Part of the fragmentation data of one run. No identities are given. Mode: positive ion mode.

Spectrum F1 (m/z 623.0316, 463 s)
mass  Intensity
623.032  1.00
540.003  0.93
477.983  0.39
558.014  0.28
475.989  0.23
455.982  0.21
393.964  0.21
541.008  0.15
415.964  0.14
331.941  0.14
413.969  0.13
351.950  0.08
353.944  0.06
289.929  0.06
457.978  0.06
329.949  0.05
395.961  0.05
352.934  0.05
373.953  0.05
267.926  0.05
245.918  0.04
290.912  0.04
311.934  0.04
478.982  0.04
291.927  0.04
411.974  0.04
333.942  0.04
391.964  0.04
559.011  0.04
292.912  0.03
287.934  0.03

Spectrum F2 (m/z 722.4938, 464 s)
mass  Intensity
551.326  1.00
495.263  0.95
607.390  0.60
552.329  0.38
663.453  0.37
496.267  0.30
608.395  0.29
664.458  0.19
439.199  0.18
685.436  0.08
553.335  0.08
440.202  0.05
497.267  0.05
609.397  0.04
547.464  0.03
363.159  0.02
383.128  0.02
311.242  0.02
211.182  0.02
665.455  0.02
549.504  0.02
329.197  0.01
97.030  0.01
221.097  0.01
147.085  0.01
550.485  0.01
123.088  0.01
113.067  0.01
551.262  0.01

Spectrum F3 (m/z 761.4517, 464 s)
mass  Intensity
535.430  1.00
536.432  0.37
325.223  0.23
761.456  0.12
551.251  0.11
285.228  0.06
184.050  0.06
537.443  0.06
607.381  0.05
552.253  0.04
189.067  0.04
102.093  0.04
248.994  0.03
551.327  0.03
307.212  0.03
577.441  0.03
495.256  0.02
553.258  0.02
326.227  0.02
663.457  0.02
151.055  0.02
662.470  0.02

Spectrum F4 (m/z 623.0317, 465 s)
mass  Intensity
540.004  1.00
623.031  0.93
558.015  0.40
477.985  0.39
475.988  0.24
455.981  0.22
393.960  0.20
413.970  0.15
415.968  0.14
541.007  0.11
331.942  0.10
351.949  0.10
289.930  0.08
353.946  0.06
457.979  0.06
329.950  0.06
125.962  0.05
204.956  0.05
333.938  0.05
476.994  0.05
352.933  0.05
373.956  0.05
269.924  0.04
478.986  0.04
287.932  0.04
349.951  0.04
395.959  0.04
291.927  0.04

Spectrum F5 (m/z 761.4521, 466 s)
mass  Intensity
535.431  1.00
536.435  0.31
325.220  0.11
761.456  0.09
551.249  0.08
184.050  0.08
189.067  0.06
285.232  0.05
551.329  0.05
248.983  0.04
537.440  0.04
552.252  0.03
663.452  0.03
607.381  0.02
495.258  0.02
148.993  0.02
439.194  0.02
151.052  0.02
367.235  0.02
277.142  0.01

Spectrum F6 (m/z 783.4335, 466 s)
mass  Intensity
783.433  1.00
561.448  0.96
122.065  0.69
551.325  0.58
124.056  0.56
607.392  0.51
495.262  0.40
555.221  0.33
663.458  0.29
608.393  0.21
562.448  0.16
552.324  0.14
184.050  0.14
325.223  0.12
556.221  0.11
559.429  0.10
439.195  0.10
664.452  0.09
781.422  0.09
557.211  0.08
351.244  0.07
277.197  0.05
551.241  0.05
270.967  0.05
123.069  0.05
496.267  0.05
285.228  0.05
230.974  0.04
148.991  0.04
311.248  0.04
121.069  0.04
338.265  0.03
121.033  0.03

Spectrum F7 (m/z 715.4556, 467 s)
mass  Intensity
194.981  1.00
521.456  0.27
715.454  0.12
545.452  0.08
522.472  0.07
253.126  0.05
211.182  0.05

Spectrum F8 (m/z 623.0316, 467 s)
mass  Intensity
540.004  1.00
623.032  1.00
477.985  0.42
558.016  0.31
393.962  0.23
455.983  0.22
475.990  0.20
415.965  0.15
541.003  0.15
413.970  0.13
331.943  0.12
457.977  0.10
351.948  0.10
478.988  0.07
291.924  0.07
290.913  0.06
125.961  0.06
559.019  0.06
329.947  0.06
289.928  0.06
395.958  0.05
287.933  0.05
353.947  0.05
349.951  0.05
373.957  0.05
245.920  0.05
352.933  0.05
269.920  0.05
456.985  0.04
411.971  0.04

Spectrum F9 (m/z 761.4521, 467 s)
mass  Intensity
535.430  1.00
536.433  0.35
325.225  0.21
551.247  0.09
537.434  0.07
184.048  0.07
761.451  0.07
577.434  0.07
495.261  0.04
607.384  0.04
551.329  0.04
248.982  0.03
189.067  0.03
326.230  0.03
286.237  0.03
133.071  0.03
453.269  0.02
198.953  0.02
663.460  0.02
552.253  0.02
285.231  0.02
552.325  0.02
139.084  0.02
97.028  0.02
102.096  0.02
495.442  0.02
161.072  0.02
323.035  0.02
307.209  0.02
745.598  0.02
230.973  0.02

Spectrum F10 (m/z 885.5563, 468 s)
mass  Intensity
885.558  1.00
825.537  0.05
826.542  0.02
883.498  0.01
573.241  0.01
115.046  0.01

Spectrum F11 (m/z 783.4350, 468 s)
mass  Intensity
561.446  1.00
783.435  0.97
124.057  0.67
607.391  0.47
551.326  0.46
495.261  0.38
555.217  0.33
122.065  0.32
663.454  0.20
552.332  0.17
608.396  0.15
496.270  0.15
562.454  0.15
184.047  0.12
351.238  0.11
439.197  0.10
664.458  0.10
285.226  0.09
556.223  0.08
453.275  0.06
781.422  0.06
325.220  0.06
311.245  0.06
551.244  0.06
559.430  0.05
123.065  0.05
557.216  0.04
248.987  0.04
521.444  0.04
555.171  0.04
329.014  0.03
270.969  0.03
272.117  0.03
554.279  0.03
689.511  0.03
118.090  0.03

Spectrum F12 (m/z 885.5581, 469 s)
mass  Intensity
885.558  1.00
825.540  0.03
575.259  0.02
826.513  0.02
827.546  0.01
459.212  0.01
594.268  0.01
609.253  0.01

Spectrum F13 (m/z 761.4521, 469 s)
mass  Intensity
535.431  1.00
536.434  0.28
325.223  0.22
761.453  0.18
551.246  0.10
537.434  0.06
551.320  0.04
607.385  0.04
552.323  0.04
285.227  0.04
184.049  0.04
311.250  0.04
663.457  0.03
326.233  0.03
307.213  0.03
102.093  0.03
211.183  0.03
95.049  0.03
157.061  0.03
230.969  0.02
453.268  0.02
212.966  0.02
609.406  0.02
577.439  0.02

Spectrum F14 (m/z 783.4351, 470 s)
mass  Intensity
783.434  1.00
561.448  0.83
124.056  0.50
122.067  0.49
607.391  0.45
555.221  0.43
495.262  0.32
551.328  0.31
663.458  0.20
552.333  0.14
184.049  0.12
496.263  0.12
608.394  0.11
562.451  0.11
551.249  0.09
285.230  0.07
781.417  0.07
439.199  0.06
664.453  0.06
123.069  0.05
556.230  0.05
311.239  0.05
577.273  0.04
440.204  0.04
553.222  0.03
118.093  0.03
351.240  0.03
383.134  0.03
230.978  0.03
288.986  0.03
325.231  0.03

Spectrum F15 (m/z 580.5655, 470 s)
mass  Intensity
310.261  1.00
311.264  0.23
562.553  0.11
344.342  0.08
563.554  0.04
345.348  0.02
312.269  0.02
564.556  0.02
580.572  0.02
326.331  0.01
123.048  0.01

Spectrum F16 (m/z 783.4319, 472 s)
mass  Intensity
783.432  1.00
561.446  0.86
607.389  0.53
124.057  0.43
551.330  0.43
122.065  0.34
555.215  0.34
495.263  0.30
184.049  0.29
663.449  0.22
552.328  0.13
608.396  0.12
562.454  0.10
496.263  0.10
664.454  0.09
556.222  0.09
557.216  0.08
351.240  0.08
551.239  0.07
329.017  0.07
325.225  0.06
123.062  0.05
559.423  0.05
603.457  0.05
193.062  0.05
521.465  0.05
609.391  0.05
190.975  0.04
333.232  0.04
781.431  0.04
285.228  0.04
664.377  0.04
212.194  0.04
270.968  0.04
352.247  0.03

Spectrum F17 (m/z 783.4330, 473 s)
mass  Intensity
561.448  1.00
783.433  0.99
122.064  0.65
551.327  0.52
607.392  0.45
124.056  0.43
555.217  0.40
495.262  0.38
663.458  0.24
184.048  0.23
608.390  0.15
496.267  0.14
552.335  0.13
562.448  0.11
285.224  0.08
325.228  0.08
577.257  0.08
556.226  0.07
664.452  0.06
557.223  0.05
578.269  0.05
311.248  0.05
439.194  0.05
351.239  0.05
521.476  0.04
270.974  0.04
329.011  0.04
551.246  0.04
312.240  0.03
603.451  0.03

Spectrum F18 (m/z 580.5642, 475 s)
mass  Intensity
310.262  1.00
311.265  0.28
562.549  0.14
344.340  0.10
179.088  0.05
563.551  0.04
577.396  0.03

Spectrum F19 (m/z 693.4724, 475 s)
mass  Intensity
521.453  1.00
522.461  0.31
285.222  0.12
237.203  0.11
109.070  0.08
149.102  0.08
387.176  0.07
523.453  0.06
135.091  0.06
123.011  0.06
219.186  0.06
123.085  0.05
81.032  0.05
166.073  0.04
311.253  0.04

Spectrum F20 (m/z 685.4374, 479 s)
mass  Intensity
685.441  1.00
683.442  0.13
457.188  0.07
295.140  0.05
514.245  0.05
162.944  0.05

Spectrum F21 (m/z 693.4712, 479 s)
mass  Intensity
521.452  1.00
522.459  0.26
211.184  0.12
121.070  0.08
237.200  0.06
285.228  0.06
95.050  0.06
311.244  0.06
113.025  0.05
193.096  0.05

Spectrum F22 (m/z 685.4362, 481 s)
mass  Intensity
685.440  1.00
162.952  0.12
584.562  0.05

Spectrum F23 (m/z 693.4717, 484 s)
mass  Intensity
521.452  1.00
522.460  0.50
311.242  0.10
135.087  0.07
111.085  0.06
523.451  0.06
95.049  0.06
137.025  0.06
367.164  0.05
107.054  0.05
285.223  0.04
211.182  0.04
109.070  0.04
520.433  0.04
137.102  0.04
303.250  0.04
123.083  0.04

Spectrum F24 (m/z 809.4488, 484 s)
mass  Intensity
809.451  1.00
587.462  0.28
555.217  0.21
581.237  0.13
582.235  0.08
588.463  0.08
585.443  0.06
185.057  0.04
586.455  0.04
556.235  0.04
184.047  0.04

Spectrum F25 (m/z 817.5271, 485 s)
mass  Intensity
817.531  1.00
588.473  0.15
589.473  0.08
587.475  0.07
757.508  0.06
758.513  0.05
123.049  0.04
285.224  0.04
495.255  0.04
583.183  0.04
153.105  0.04
124.056  0.04

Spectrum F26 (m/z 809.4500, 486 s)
mass  Intensity
809.451  1.00
587.463  0.32
581.235  0.20
555.220  0.12
184.048  0.08
807.434  0.07
585.446  0.03
186.055  0.03
349.224  0.03
511.251  0.03
549.500  0.03
556.222  0.03

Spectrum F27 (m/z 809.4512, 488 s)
mass  Intensity
809.447  1.00
587.459  0.17
555.219  0.15
581.229  0.10
270.969  0.05
285.228  0.05
556.214  0.04
588.477  0.04
146.125  0.04
807.444  0.04
349.234  0.04
351.245  0.04
636.454  0.04
663.450  0.03
329.016  0.03
141.066  0.03
184.048  0.03

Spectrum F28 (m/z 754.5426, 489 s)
mass  Intensity
184.049  1.00
521.453  0.11
185.054  0.10
751.506  0.05
197.064  0.05
267.105  0.05
265.130  0.04
609.394  0.04

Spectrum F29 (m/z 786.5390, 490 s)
mass  Intensity
561.447  1.00
783.434  0.69
124.056  0.44
551.328  0.32
122.066  0.31
495.265  0.30
562.451  0.30
784.436  0.25
607.392  0.24
555.215  0.20
194.979  0.19
479.213  0.15
663.457  0.15
608.392  0.12
563.458  0.10
496.254  0.10
551.244  0.09
556.224  0.09
325.220  0.08
351.240  0.08
552.327  0.08
311.248  0.07
125.058  0.06
617.457  0.05
557.230  0.05
664.459  0.04
552.256  0.04
333.234  0.04
577.254  0.04
665.458  0.04
285.230  0.04
559.430  0.04
439.199  0.04
230.974  0.04
603.461  0.04
341.034  0.03

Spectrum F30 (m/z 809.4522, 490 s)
mass  Intensity
809.449  1.00
581.233  0.24
587.462  0.13
555.222  0.09
585.450  0.07
185.059  0.07
556.223  0.05
582.241  0.04
579.279  0.04
184.053  0.04
439.220  0.04
807.554  0.03

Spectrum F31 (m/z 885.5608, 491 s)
mass  Intensity
591.257  1.00
592.263  0.55
609.273  0.41
610.267  0.39
885.554  0.36
608.262  0.32
531.235  0.23
559.229  0.17
549.244  0.15
560.246  0.10
593.266  0.09
550.257  0.06
397.175  0.06
532.235  0.05
577.243  0.05
579.262  0.05
611.279  0.05
867.556  0.05
548.239  0.05
590.255  0.04
205.102  0.04

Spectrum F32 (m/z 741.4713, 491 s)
mass  Intensity
194.981  1.00
551.326  0.16
80.013  0.15
495.262  0.15
569.450  0.14
547.470  0.13
496.267  0.10
548.477  0.10
663.465  0.10
311.248  0.09
607.393  0.07
184.054  0.07
738.454  0.07
664.453  0.06
608.390  0.05
431.209  0.05
552.319  0.04

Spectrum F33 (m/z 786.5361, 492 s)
mass  Intensity
561.448  1.00
783.431  0.51
122.066  0.49
784.435  0.37
562.452  0.37
551.326  0.36
124.056  0.35
607.385  0.31
495.259  0.23
555.222  0.20
194.981  0.15
325.225  0.15
479.215  0.15
664.459  0.14
552.325  0.11
556.222  0.11
663.456  0.10
351.242  0.09
563.453  0.08
496.262  0.08
608.390  0.07
248.996  0.06
439.198  0.06
557.219  0.06
551.254  0.05
311.244  0.05
123.072  0.04
609.398  0.04
564.464  0.03
665.457  0.03
619.469  0.03
617.466  0.03
431.209  0.03
285.238  0.03
312.239  0.03
559.431  0.03

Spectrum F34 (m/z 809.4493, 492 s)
mass  Intensity
809.453  1.00
581.243  0.14
555.218  0.11
587.465  0.10
184.049  0.09
194.982  0.04
583.431  0.04
588.461  0.04
556.225  0.04
311.245  0.03

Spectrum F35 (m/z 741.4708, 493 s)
mass  Intensity
194.980  1.00
551.319  0.15
607.401  0.12
547.467  0.10
495.265  0.08
80.012  0.06
738.444  0.06
109.069  0.06
548.479  0.06
135.088  0.06
573.484  0.06
267.116  0.05
739.634  0.05
549.476  0.05
413.199  0.05
495.436  0.05
176.971  0.05
439.198  0.05
663.451  0.05
415.211  0.05
741.463  0.04
665.463  0.04

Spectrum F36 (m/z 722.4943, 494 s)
mass  Intensity
551.326  1.00
495.262  0.99
607.391  0.64
608.395  0.32
663.457  0.29
552.328  0.28
496.264  0.24
439.198  0.22
664.460  0.20
685.438  0.13
440.200  0.07
553.339  0.07
547.474  0.07
609.399  0.05
549.478  0.04
497.268  0.04
521.452  0.04
237.203  0.04
498.269  0.04
686.447  0.04
665.460  0.04
548.465  0.03
594.255  0.03
384.134  0.03
522.450  0.02
313.261  0.02
367.166  0.02
111.084  0.02
439.149  0.02
550.496  0.02

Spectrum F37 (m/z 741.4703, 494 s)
mass  Intensity
194.981  1.00
80.011  0.17
547.469  0.13
607.389  0.11
495.269  0.11
608.389  0.10
551.326  0.10
496.274  0.10
552.339  0.10
548.472  0.09
569.449  0.08
431.211  0.06
739.457  0.05
738.454  0.05
309.236  0.05
664.477  0.05
663.445  0.04

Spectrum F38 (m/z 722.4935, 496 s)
mass  Intensity
495.262  1.00
551.327  0.92
607.392  0.82
663.453  0.54
496.265  0.43
608.396  0.32
552.328  0.27
439.197  0.25
664.456  0.22
685.436  0.18
547.474  0.17
553.339  0.10
548.472  0.09
549.477  0.06
497.265  0.05
665.458  0.04
550.491  0.04
686.450  0.04
609.395  0.04
413.203  0.03
440.208  0.03
85.065  0.03
311.246  0.02
383.139  0.02
521.448  0.02
388.760  0.02
251.111  0.02

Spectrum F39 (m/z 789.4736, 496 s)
mass  Intensity
561.448  1.00
562.453  0.39
194.981  0.33
124.056  0.28
495.266  0.23
551.327  0.23
607.397  0.17
787.470  0.15
563.458  0.15
552.336  0.13
608.397  0.13
311.246  0.11
789.478  0.10
551.244  0.10
325.224  0.07
479.209  0.07
496.265  0.07
617.457  0.07
564.456  0.07
664.455  0.06
619.468  0.05
122.066  0.05
395.198  0.05
665.465  0.05
383.131  0.04
184.048  0.04
663.441  0.04
127.091  0.04
577.267  0.04
521.453  0.04
595.484  0.04
195.984  0.04
565.466  0.04
230.982  0.03
351.248  0.03
579.282  0.03

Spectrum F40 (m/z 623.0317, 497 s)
mass  Intensity
623.032  1.00
540.005  0.83
477.984  0.38
558.017  0.34
475.988  0.25
393.963  0.21
415.965  0.17
455.982  0.15
413.974  0.13
331.943  0.12
351.949  0.11
541.005  0.09
289.929  0.06
125.962  0.06
478.982  0.06
353.947  0.06
329.946  0.05
457.985  0.05
395.957  0.05
274.916  0.05
333.935  0.05
290.914  0.04
287.931  0.04
291.926  0.04
456.986  0.04
352.932  0.04
245.919  0.04
336.944  0.03
394.975  0.03
311.939  0.03
289.993  0.03
349.952  0.03

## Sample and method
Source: Pseudo-nitzschia multistriata
Mass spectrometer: impact HD
Material: cells (endometabolome)
Project: Pseudo-nitzschia multistriata
